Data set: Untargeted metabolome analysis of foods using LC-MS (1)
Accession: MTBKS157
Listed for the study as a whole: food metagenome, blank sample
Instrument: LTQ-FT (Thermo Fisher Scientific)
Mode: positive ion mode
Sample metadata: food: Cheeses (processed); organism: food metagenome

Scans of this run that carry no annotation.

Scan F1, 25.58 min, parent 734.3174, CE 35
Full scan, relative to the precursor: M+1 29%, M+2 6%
346.1668		6
358.1230		7
441.3209		4
457.0961		15
475.2982		18
504.1979		8
552.3228		14
560.2509		11
570.2130		65
588.3278		100
699.3444		5
716.3171		15

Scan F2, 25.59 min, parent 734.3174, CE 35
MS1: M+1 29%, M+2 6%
358.1342		11
457.1144		19
475.2090		14
552.1451		14
553.2657		13
560.3208		9
561.4030		8
570.2222		64
571.2191		44
588.2404		100
589.2272		64
699.3690		9
716.3868		12
717.4471		13

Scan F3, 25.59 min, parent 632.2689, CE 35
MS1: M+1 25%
264.1178		6
369.2896		19
392.2638		5
465.3007		20
466.3821		16
483.2975		31
501.2486		8
538.3109		5
539.3945		11
549.4702		4
597.2723		22
614.3883		31
615.4277		100

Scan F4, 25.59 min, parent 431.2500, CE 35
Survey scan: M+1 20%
217.0715		70
347.4177		5
356.0873		6
413.1832		30
421.9556		100
422.8933		7

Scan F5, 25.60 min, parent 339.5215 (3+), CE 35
207.7397		13
266.6289		11
280.3251		17
288.3254		24
289.2687		41
394.2944		10
395.2614		18
412.2480		26
413.3243		10
435.7908		15
442.4706		9
443.6737		14
452.5081		100
575.3640		20

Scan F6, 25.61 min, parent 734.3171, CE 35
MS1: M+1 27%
346.1494		5
358.2376		12
457.0391		14
475.2155		11
504.1923		7
534.2239		5
552.2643		18
560.2895		12
570.2224		60
588.2321		100
698.3365		5
716.3276		11

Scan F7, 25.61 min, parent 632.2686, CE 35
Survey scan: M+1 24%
264.0642		8
369.3307		15
392.2353		9
465.3241		26
466.4026		13
483.2845		42
484.1934		4
501.4390		10
539.4107		12
596.6569		4
597.4540		17
614.3067		30
615.3106		100

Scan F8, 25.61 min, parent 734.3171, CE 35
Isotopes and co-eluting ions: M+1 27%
358.2162		9
457.1105		11
458.2273		13
475.2258		9
476.2495		9
552.2049		8
553.3568		13
561.4120		9
570.2317		34
571.2421		66
588.2567		61
589.2709		100
699.2040		10
717.3228		16

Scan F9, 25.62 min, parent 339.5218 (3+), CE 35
207.6370		21
280.4525		24
288.2710		43
289.2870		67
394.2670		16
395.2537		25
412.3005		34
422.0099		15
435.9799		39
442.2596		15
443.7785		18
452.3465		100
453.0011		37
575.3210		28

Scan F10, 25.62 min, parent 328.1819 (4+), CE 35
244.1612		20
258.9388		37
274.8660		5
307.5383		4
310.1489		13
341.4737		4
347.0919		93
356.4341		100
413.8332		5
460.4379		5
463.0477		6
485.3033		5
488.4982		8
533.9598		5

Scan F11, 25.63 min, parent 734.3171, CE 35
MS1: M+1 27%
346.2479		7
358.1399		10
457.1577		13
475.1888		15
552.2327		13
553.3589		7
560.4150		9
570.2592		59
571.2825		31
588.2744		100
589.2684		47
699.3587		7
716.3941		13
717.3257		11

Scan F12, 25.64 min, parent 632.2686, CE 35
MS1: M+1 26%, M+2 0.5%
264.1110		11
369.1871		25
392.2723		9
465.3343		26
466.3191		19
483.3537		34
484.3049		13
501.3246		8
539.3864		8
597.3380		18
598.3726		7
614.5323		35
615.3706		100
616.3428		33
